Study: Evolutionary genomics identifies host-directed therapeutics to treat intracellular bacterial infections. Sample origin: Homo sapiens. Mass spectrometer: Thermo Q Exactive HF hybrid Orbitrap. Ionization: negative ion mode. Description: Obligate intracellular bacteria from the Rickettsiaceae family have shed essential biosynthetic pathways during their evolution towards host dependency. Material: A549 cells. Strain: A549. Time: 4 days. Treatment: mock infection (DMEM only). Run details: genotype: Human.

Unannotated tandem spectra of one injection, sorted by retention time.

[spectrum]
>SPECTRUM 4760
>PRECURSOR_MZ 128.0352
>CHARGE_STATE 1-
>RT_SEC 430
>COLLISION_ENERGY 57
1) 64.994 : 7
2) 128.035 : 100

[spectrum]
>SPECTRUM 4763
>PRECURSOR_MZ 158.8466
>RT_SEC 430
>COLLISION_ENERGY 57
1) 53.758 : 2
2) 80.967 : 2
3) 85.854 : 2
4) 104.604 : 2
5) 158.847 : 100

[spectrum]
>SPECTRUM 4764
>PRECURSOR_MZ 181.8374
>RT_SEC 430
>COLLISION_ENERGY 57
1) 144.872 : 58
2) 146.869 : 96
3) 181.838 : 100

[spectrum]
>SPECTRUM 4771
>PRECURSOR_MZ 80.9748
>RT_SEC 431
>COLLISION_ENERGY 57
1) 50.537 : 89
2) 53.130 : 100

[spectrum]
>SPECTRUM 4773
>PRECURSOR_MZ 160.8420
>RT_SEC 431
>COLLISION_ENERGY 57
1) 92.928 : 1
2) 160.842 : 100

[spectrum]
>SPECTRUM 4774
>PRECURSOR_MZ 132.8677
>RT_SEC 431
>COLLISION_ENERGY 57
1) 74.907 : 1
2) 103.139 : 1
3) 132.868 : 100

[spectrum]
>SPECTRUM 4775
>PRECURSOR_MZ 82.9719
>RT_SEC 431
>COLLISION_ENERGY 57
1) 64.994 : 100

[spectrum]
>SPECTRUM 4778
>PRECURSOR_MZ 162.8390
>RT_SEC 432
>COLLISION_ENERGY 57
1) 162.808 : 1
2) 162.814 : 1
3) 162.839 : 100
4) 162.878 : 1

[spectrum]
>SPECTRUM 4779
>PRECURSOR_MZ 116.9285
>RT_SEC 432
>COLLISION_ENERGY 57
1) 73.029 : 34
2) 99.926 : 70
3) 116.928 : 100

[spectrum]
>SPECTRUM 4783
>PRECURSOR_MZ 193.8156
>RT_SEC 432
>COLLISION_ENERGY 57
1) 158.847 : 100
2) 193.816 : 56

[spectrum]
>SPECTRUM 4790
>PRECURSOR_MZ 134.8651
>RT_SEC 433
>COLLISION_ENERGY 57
1) 54.973 : 1
2) 134.865 : 100

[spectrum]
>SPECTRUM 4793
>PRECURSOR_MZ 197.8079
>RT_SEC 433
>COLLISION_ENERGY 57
1) 160.842 : 36
2) 162.839 : 100
3) 197.808 : 69

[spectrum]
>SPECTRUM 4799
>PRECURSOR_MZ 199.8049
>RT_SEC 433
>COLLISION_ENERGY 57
1) 162.839 : 90
2) 164.836 : 82
3) 199.805 : 100

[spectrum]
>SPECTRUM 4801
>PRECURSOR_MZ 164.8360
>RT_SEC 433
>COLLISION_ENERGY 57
1) 164.795 : 2
2) 164.836 : 100
3) 164.861 : 1
4) 164.869 : 1

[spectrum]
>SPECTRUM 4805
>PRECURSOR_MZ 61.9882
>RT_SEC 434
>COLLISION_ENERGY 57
1) 61.988 : 100

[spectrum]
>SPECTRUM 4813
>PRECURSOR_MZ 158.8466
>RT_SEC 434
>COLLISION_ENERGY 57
1) 71.885 : 1
2) 83.999 : 1
3) 115.076 : 2
4) 158.847 : 100

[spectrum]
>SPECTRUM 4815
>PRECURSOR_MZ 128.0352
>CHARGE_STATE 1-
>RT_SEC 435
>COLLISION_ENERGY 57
1) 92.783 : 10
2) 128.035 : 100

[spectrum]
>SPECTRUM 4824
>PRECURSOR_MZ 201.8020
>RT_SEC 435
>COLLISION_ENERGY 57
1) 164.836 : 100
2) 166.833 : 32
3) 201.802 : 73

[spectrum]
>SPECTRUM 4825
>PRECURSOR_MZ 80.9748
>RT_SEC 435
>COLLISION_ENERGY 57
1) 51.841 : 100
2) 55.067 : 93

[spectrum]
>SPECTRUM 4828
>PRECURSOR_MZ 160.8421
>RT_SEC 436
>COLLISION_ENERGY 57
1) 160.800 : 1
2) 160.842 : 100
3) 160.875 : 2

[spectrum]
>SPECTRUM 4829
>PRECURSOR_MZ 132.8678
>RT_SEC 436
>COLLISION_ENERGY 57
1) 66.062 : 1
2) 96.969 : 1
3) 132.868 : 100

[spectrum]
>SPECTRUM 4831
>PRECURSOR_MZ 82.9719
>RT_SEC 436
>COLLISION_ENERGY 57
1) 56.306 : 100
2) 71.976 : 100

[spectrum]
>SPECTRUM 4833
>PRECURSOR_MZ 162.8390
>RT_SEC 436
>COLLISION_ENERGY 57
1) 162.807 : 2
2) 162.814 : 1
3) 162.839 : 100
4) 162.881 : 2

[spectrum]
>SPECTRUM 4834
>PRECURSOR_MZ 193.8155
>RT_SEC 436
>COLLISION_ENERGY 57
1) 158.847 : 100
2) 193.815 : 47

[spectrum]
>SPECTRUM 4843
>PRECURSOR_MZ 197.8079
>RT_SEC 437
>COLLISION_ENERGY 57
1) 160.842 : 37
2) 162.839 : 100
3) 197.808 : 73

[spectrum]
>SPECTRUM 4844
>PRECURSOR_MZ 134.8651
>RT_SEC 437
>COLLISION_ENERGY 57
1) 72.875 : 1
2) 85.087 : 1
3) 99.926 : 1
4) 134.865 : 100

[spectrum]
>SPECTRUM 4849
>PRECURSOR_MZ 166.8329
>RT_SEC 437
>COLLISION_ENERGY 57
1) 50.046 : 2
2) 59.910 : 2
3) 92.928 : 3
4) 166.833 : 100

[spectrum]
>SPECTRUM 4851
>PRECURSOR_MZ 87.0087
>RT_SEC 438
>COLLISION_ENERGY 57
1) 87.009 : 100

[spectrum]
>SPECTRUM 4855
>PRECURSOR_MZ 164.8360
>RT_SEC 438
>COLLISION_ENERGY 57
1) 96.969 : 1
2) 164.836 : 100

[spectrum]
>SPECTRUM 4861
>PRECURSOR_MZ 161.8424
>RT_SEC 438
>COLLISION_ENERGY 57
1) 86.876 : 4
2) 125.873 : 13
3) 157.863 : 16
4) 161.842 : 100

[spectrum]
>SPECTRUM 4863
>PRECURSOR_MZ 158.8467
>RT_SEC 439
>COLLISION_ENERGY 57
1) 51.626 : 1
2) 65.484 : 2
3) 70.129 : 2
4) 94.657 : 2
5) 100.692 : 1
6) 118.458 : 2
7) 154.721 : 2
8) 158.847 : 100

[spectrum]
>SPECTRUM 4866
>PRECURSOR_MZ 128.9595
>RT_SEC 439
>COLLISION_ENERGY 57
1) 52.964 : 80
2) 85.967 : 76
3) 104.926 : 100

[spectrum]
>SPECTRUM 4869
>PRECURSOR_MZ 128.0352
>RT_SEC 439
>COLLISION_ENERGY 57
1) 60.987 : 12
2) 84.001 : 15
3) 128.035 : 100

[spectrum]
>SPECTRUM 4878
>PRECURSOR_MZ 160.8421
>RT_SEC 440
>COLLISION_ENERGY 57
1) 160.809 : 2
2) 160.842 : 100
3) 160.885 : 1

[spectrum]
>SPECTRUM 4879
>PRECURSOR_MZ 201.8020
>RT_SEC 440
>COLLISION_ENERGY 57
1) 164.836 : 100
2) 166.833 : 30
3) 184.877 : 5
4) 201.802 : 73

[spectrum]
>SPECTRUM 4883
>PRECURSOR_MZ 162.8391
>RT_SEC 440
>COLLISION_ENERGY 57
1) 162.800 : 1
2) 162.839 : 100
3) 162.864 : 1
4) 162.871 : 1

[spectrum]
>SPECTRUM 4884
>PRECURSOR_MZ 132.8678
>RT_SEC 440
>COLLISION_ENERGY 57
1) 132.843 : 2
2) 132.868 : 100
3) 132.899 : 2
4) 133.067 : 2

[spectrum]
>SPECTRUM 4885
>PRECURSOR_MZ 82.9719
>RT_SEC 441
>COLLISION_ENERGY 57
1) 59.984 : 79
2) 60.393 : 100
3) 60.459 : 94
4) 64.784 : 87
5) 79.628 : 86

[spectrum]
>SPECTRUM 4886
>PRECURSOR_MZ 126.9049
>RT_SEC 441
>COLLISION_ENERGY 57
1) 73.512 : 1
2) 110.690 : 1
3) 126.905 : 100

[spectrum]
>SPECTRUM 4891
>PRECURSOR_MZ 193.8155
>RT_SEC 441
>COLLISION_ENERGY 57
1) 158.847 : 100
2) 193.815 : 42

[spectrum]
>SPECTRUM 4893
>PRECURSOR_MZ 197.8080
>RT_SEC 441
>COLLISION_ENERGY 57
1) 160.842 : 36
2) 162.839 : 100
3) 197.808 : 76

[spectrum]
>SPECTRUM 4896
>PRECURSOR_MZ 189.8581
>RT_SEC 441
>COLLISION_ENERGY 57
1) 61.988 : 33
2) 101.952 : 5
3) 143.865 : 100
4) 145.941 : 4
5) 146.046 : 5
6) 161.876 : 65
7) 189.858 : 16

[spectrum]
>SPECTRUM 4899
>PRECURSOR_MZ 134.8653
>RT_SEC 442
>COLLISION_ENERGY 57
1) 134.840 : 2
2) 134.865 : 100
3) 134.897 : 2

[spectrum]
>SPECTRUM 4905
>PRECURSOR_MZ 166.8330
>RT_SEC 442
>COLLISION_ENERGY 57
1) 63.977 : 2
2) 92.927 : 4
3) 157.137 : 2
4) 166.833 : 100

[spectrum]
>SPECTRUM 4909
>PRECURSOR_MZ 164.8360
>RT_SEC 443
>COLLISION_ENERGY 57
1) 78.959 : 1
2) 164.836 : 100

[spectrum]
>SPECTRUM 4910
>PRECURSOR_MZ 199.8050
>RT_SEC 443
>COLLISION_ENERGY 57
1) 162.839 : 90
2) 164.836 : 85
3) 199.805 : 100

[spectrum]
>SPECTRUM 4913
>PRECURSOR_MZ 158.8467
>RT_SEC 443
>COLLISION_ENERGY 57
1) 83.776 : 1
2) 158.847 : 100

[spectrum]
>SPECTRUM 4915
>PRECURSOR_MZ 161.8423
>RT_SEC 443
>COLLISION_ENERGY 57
1) 125.873 : 3
2) 156.025 : 2
3) 157.863 : 7
4) 161.842 : 100

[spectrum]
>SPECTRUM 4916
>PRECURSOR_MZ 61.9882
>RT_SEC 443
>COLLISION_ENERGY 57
1) 61.988 : 100

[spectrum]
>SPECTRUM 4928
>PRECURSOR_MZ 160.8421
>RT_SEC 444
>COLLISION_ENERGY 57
1) 160.803 : 1
2) 160.842 : 100
3) 160.867 : 1
4) 160.873 : 1
5) 160.888 : 1

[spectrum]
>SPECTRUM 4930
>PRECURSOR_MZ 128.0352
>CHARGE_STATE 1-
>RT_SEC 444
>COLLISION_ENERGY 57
1) 85.030 : 12
2) 121.958 : 12
3) 128.036 : 100

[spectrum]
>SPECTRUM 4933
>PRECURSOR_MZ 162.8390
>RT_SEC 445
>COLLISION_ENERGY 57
1) 162.806 : 2
2) 162.839 : 100
3) 162.881 : 1

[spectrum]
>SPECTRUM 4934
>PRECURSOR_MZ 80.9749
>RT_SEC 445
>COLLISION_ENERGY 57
1) 74.920 : 100

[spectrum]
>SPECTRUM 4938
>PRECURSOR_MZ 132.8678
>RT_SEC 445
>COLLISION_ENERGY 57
1) 132.841 : 1
2) 132.868 : 100
3) 132.891 : 1
4) 132.901 : 1
5) 133.066 : 1

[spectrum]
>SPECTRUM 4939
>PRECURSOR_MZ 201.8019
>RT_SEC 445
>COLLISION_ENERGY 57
1) 66.506 : 80
2) 84.327 : 100
3) 111.063 : 94

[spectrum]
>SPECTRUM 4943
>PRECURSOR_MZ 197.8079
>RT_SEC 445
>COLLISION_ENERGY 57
1) 53.735 : 100
2) 54.997 : 83
3) 100.730 : 74
4) 119.298 : 79
5) 154.703 : 86

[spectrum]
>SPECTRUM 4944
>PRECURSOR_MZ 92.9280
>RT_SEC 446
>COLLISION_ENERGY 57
1) 50.401 : 83
2) 51.964 : 89
3) 52.247 : 86
4) 56.036 : 100

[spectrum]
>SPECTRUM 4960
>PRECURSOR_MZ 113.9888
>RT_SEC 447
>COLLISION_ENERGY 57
1) 50.193 : 90
2) 67.853 : 100
3) 70.168 : 97

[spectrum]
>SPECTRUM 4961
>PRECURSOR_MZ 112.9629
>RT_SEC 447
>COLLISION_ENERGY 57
1) 68.047 : 34
2) 68.996 : 100
3) 79.919 : 38
4) 84.990 : 59

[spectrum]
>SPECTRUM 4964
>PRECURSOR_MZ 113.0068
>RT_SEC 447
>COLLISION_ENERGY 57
1) 56.684 : 58
2) 68.995 : 86
3) 84.990 : 100

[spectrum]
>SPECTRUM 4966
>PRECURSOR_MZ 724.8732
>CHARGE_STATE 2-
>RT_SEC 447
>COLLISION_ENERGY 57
1) 112.986 : 100
2) 180.973 : 13
3) 248.961 : 44
4) 316.948 : 61
5) 384.935 : 30
6) 452.924 : 13
7) 520.908 : 7

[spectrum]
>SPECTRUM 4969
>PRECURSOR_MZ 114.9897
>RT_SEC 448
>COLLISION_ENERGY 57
1) 59.974 : 85
2) 64.068 : 99
3) 68.763 : 96
4) 111.392 : 100

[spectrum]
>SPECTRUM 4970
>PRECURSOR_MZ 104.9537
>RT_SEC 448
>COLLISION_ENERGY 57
1) 59.902 : 100
2) 80.001 : 85
3) 86.094 : 90

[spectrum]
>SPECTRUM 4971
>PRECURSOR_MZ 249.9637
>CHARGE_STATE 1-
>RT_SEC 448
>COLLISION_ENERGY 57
1) 112.986 : 100
2) 113.989 : 97
3) 127.839 : 7
4) 193.940 : 6
5) 198.186 : 7

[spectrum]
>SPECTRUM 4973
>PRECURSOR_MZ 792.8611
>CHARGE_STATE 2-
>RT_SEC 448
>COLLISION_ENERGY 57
1) 112.986 : 100
2) 180.973 : 12
3) 248.960 : 37
4) 316.948 : 39
5) 384.935 : 37
6) 452.922 : 21
7) 520.910 : 9
8) 588.900 : 4

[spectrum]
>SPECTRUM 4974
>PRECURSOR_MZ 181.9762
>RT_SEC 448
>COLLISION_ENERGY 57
1) 112.985 : 56
2) 113.930 : 14
3) 113.989 : 100

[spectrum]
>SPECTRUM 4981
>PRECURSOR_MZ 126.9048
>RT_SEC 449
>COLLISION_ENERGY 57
1) 59.480 : 2
2) 68.674 : 2
3) 83.667 : 2
4) 84.687 : 2
5) 95.137 : 2
6) 126.905 : 100

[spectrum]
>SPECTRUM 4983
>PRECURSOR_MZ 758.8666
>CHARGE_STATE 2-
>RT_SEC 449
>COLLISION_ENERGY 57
1) 112.986 : 100
2) 180.973 : 15
3) 248.961 : 26
4) 316.948 : 24
5) 384.935 : 14
6) 452.922 : 14
7) 520.909 : 9
8) 588.896 : 10

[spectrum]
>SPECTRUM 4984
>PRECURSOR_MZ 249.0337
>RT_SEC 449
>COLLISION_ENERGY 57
1) 112.986 : 100

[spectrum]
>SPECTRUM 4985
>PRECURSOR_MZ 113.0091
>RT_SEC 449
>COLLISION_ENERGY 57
1) 62.334 : 74
2) 66.282 : 83
3) 75.090 : 80
4) 84.991 : 100

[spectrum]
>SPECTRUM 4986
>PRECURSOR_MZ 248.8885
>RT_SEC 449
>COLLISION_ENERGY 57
1) 112.986 : 100

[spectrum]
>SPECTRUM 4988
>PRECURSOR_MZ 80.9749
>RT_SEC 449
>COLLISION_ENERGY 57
1) 50.766 : 81
2) 52.973 : 100
3) 63.842 : 94

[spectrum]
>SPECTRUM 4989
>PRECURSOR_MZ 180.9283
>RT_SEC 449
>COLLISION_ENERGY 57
1) 112.986 : 100

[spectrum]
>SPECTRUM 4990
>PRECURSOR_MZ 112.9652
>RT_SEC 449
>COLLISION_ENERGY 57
1) 51.939 : 45
2) 74.104 : 52
3) 84.991 : 100
4) 89.058 : 52

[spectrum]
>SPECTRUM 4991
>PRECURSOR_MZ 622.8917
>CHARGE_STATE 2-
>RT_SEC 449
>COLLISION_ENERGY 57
1) 112.986 : 100
2) 117.776 : 10
3) 180.973 : 19
4) 226.088 : 10
5) 248.960 : 51
6) 316.948 : 35
7) 384.933 : 16
8) 429.971 : 10
9) 471.348 : 11
10) 537.452 : 13

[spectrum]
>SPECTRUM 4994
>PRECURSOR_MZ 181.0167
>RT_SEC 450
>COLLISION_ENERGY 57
1) 112.986 : 100

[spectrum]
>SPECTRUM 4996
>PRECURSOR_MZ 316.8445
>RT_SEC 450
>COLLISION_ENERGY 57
1) 112.986 : 100
2) 180.973 : 11

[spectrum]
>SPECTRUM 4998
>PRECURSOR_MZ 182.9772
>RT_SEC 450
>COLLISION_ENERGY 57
1) 61.066 : 31
2) 81.797 : 31
3) 105.157 : 29
4) 112.986 : 75
5) 114.990 : 100

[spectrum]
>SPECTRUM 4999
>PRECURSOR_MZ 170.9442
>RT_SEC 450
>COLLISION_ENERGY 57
1) 58.232 : 12
2) 102.957 : 100
3) 108.729 : 11
4) 117.839 : 14
5) 130.421 : 12
6) 151.810 : 14
7) 154.706 : 15

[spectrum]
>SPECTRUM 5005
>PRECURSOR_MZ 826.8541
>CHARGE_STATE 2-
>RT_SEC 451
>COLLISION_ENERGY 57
1) 180.973 : 53
2) 248.960 : 100
3) 316.947 : 68
4) 384.935 : 58
5) 452.922 : 42
6) 520.912 : 49
7) 588.897 : 45
8) 656.886 : 21
9) 724.869 : 22
10) 792.855 : 12

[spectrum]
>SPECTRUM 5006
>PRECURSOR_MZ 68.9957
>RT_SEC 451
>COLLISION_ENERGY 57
1) 50.048 : 42
2) 51.020 : 43
3) 51.488 : 44
4) 51.711 : 39
5) 62.199 : 46
6) 62.486 : 38
7) 68.996 : 100

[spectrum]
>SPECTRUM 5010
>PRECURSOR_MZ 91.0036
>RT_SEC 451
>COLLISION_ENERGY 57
1) 50.044 : 87
2) 58.427 : 87
3) 59.742 : 100
4) 78.934 : 100

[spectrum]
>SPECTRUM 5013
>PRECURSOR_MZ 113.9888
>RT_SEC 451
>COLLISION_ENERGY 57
1) 62.400 : 61
2) 82.767 : 78
3) 91.038 : 100

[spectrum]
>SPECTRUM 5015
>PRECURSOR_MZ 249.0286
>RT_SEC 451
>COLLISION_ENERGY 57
1) 112.986 : 100

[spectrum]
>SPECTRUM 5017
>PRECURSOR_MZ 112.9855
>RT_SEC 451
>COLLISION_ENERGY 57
1) 56.896 : 69
2) 66.630 : 72
3) 81.324 : 100

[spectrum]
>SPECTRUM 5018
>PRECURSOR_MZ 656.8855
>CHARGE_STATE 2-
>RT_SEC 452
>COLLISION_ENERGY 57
1) 112.986 : 100
2) 180.973 : 10
3) 248.960 : 53
4) 316.948 : 46
5) 384.935 : 18
6) 452.924 : 4

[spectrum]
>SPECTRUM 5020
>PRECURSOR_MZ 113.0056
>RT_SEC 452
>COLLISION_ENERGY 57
1) 68.996 : 20
2) 84.991 : 100

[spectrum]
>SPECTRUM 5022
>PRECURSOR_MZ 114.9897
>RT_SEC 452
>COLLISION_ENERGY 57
1) 51.078 : 84
2) 69.158 : 81
3) 87.972 : 100
4) 95.899 : 87
5) 110.359 : 84

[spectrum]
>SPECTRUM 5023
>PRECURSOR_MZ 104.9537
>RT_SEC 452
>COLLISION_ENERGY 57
1) 55.876 : 91
2) 56.157 : 96
3) 64.370 : 100
4) 84.113 : 82
5) 91.849 : 85
6) 92.393 : 89
7) 95.126 : 97

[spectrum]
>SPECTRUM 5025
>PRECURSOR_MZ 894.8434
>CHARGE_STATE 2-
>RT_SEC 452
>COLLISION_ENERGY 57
1) 180.973 : 67
2) 248.960 : 100
3) 316.947 : 58
4) 384.935 : 41
5) 452.922 : 42
6) 520.911 : 46
7) 588.902 : 46
8) 656.883 : 58
9) 724.869 : 25
10) 792.857 : 31

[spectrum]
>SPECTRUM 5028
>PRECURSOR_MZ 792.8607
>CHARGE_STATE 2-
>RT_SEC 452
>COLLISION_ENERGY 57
1) 112.986 : 100
2) 180.973 : 11
3) 248.961 : 36
4) 316.948 : 44
5) 384.935 : 39
6) 452.923 : 21
7) 520.911 : 11
8) 588.896 : 5

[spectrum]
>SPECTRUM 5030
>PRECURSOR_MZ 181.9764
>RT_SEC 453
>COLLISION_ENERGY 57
1) 53.374 : 10
2) 54.270 : 9
3) 88.148 : 11
4) 112.986 : 50
5) 113.989 : 100
6) 131.441 : 12
7) 178.261 : 10

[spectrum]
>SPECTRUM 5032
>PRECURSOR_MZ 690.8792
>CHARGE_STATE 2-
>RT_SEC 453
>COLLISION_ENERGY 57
1) 112.986 : 100
2) 180.973 : 15
3) 248.961 : 36
4) 302.685 : 4
5) 316.947 : 29
6) 384.935 : 20
7) 452.923 : 14
8) 520.911 : 14
9) 588.895 : 6

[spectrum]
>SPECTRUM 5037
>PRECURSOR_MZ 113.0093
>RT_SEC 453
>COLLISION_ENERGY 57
1) 55.448 : 44
2) 56.672 : 37
3) 61.404 : 47
4) 74.811 : 43
5) 84.037 : 43
6) 84.991 : 100
7) 93.599 : 55
8) 103.747 : 46
9) 106.177 : 51

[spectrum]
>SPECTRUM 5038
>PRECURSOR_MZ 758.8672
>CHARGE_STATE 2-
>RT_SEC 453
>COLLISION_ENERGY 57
1) 112.986 : 100
2) 180.973 : 15
3) 248.961 : 30
4) 316.948 : 21
5) 384.936 : 18
6) 452.925 : 14
7) 520.907 : 11
8) 588.898 : 9
9) 656.883 : 5

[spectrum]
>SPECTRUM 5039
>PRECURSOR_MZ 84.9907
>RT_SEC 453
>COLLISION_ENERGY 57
1) 55.009 : 100
2) 64.323 : 89
3) 82.259 : 83

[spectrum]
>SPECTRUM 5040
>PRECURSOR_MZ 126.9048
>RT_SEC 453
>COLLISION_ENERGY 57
1) 62.010 : 2
2) 80.086 : 2
3) 126.905 : 100

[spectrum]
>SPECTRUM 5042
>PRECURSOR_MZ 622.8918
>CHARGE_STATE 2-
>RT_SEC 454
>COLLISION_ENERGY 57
1) 93.598 : 8
2) 112.985 : 100
3) 180.973 : 12
4) 197.365 : 7
5) 248.961 : 27
6) 316.948 : 35
7) 384.936 : 14
8) 452.924 : 12
9) 607.172 : 7
10) 837.263 : 7

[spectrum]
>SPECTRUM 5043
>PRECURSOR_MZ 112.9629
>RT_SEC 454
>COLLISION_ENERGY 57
1) 68.060 : 35
2) 77.279 : 30
3) 84.991 : 100
4) 88.258 : 28

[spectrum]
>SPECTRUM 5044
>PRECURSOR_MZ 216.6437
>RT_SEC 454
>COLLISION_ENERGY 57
1) 50.246 : 58
2) 118.447 : 100
3) 141.919 : 64
4) 157.916 : 78

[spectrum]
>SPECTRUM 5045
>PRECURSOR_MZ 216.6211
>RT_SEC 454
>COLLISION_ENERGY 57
1) 53.783 : 74
2) 56.547 : 77
3) 56.557 : 82
4) 59.288 : 85
5) 60.949 : 75
6) 63.027 : 81
7) 107.317 : 83
8) 134.775 : 100
9) 172.958 : 93

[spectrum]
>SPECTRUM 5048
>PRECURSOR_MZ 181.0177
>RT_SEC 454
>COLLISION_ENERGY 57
1) 112.986 : 100

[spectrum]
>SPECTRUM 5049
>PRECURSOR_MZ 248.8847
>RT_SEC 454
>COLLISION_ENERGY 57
1) 112.986 : 100

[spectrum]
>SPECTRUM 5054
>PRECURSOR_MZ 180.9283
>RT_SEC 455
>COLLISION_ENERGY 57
1) 112.986 : 100

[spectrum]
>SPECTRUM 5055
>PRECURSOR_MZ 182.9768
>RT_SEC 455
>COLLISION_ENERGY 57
1) 111.047 : 25
2) 112.985 : 50
3) 114.990 : 100
4) 122.058 : 27

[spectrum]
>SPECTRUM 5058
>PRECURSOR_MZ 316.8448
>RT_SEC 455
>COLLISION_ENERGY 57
1) 112.986 : 100
2) 180.973 : 10

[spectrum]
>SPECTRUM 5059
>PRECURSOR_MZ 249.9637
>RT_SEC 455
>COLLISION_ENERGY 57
1) 112.986 : 100
2) 113.989 : 93

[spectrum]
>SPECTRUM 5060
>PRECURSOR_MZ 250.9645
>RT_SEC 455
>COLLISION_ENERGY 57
1) 104.924 : 7
2) 112.986 : 100
3) 113.989 : 10
4) 114.990 : 94

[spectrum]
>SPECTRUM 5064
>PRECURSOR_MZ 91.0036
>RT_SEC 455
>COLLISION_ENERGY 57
1) 52.876 : 87
2) 54.173 : 87
3) 66.484 : 100
4) 67.401 : 83
5) 69.321 : 84
6) 71.076 : 86

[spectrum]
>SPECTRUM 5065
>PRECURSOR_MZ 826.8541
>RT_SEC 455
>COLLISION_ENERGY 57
1) 112.986 : 100
2) 180.973 : 12
3) 232.894 : 4
4) 248.959 : 20
5) 307.077 : 4
6) 316.947 : 14
7) 384.934 : 10
8) 452.921 : 5
9) 520.907 : 4

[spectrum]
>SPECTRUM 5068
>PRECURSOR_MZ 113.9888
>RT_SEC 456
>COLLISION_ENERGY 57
1) 51.186 : 79
2) 51.395 : 81
3) 55.555 : 91
4) 60.496 : 100
5) 62.033 : 91

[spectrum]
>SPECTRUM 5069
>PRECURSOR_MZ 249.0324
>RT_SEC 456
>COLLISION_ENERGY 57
1) 112.986 : 100

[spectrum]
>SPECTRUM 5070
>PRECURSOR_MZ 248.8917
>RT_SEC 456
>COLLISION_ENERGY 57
1) 112.986 : 100

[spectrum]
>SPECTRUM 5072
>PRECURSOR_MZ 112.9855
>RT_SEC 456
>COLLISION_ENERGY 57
1) 53.201 : 94
2) 59.840 : 100
3) 101.541 : 99
4) 105.004 : 97
5) 107.347 : 97

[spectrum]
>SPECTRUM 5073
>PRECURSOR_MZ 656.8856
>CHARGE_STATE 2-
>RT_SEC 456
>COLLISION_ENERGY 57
1) 112.986 : 100
2) 180.973 : 12
3) 248.961 : 58
4) 316.948 : 49
5) 384.935 : 18
6) 452.923 : 4

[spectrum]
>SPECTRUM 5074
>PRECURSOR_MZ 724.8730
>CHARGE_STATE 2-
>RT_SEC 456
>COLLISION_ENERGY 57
1) 112.986 : 100
2) 180.973 : 12
3) 248.961 : 42
4) 316.948 : 67
5) 384.935 : 31
6) 452.923 : 15
7) 520.910 : 6

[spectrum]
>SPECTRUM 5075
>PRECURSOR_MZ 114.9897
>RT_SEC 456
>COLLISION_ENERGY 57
1) 54.926 : 100
2) 78.195 : 96

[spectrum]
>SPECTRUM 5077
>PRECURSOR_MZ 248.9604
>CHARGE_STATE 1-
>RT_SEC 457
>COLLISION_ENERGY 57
1) 112.986 : 100
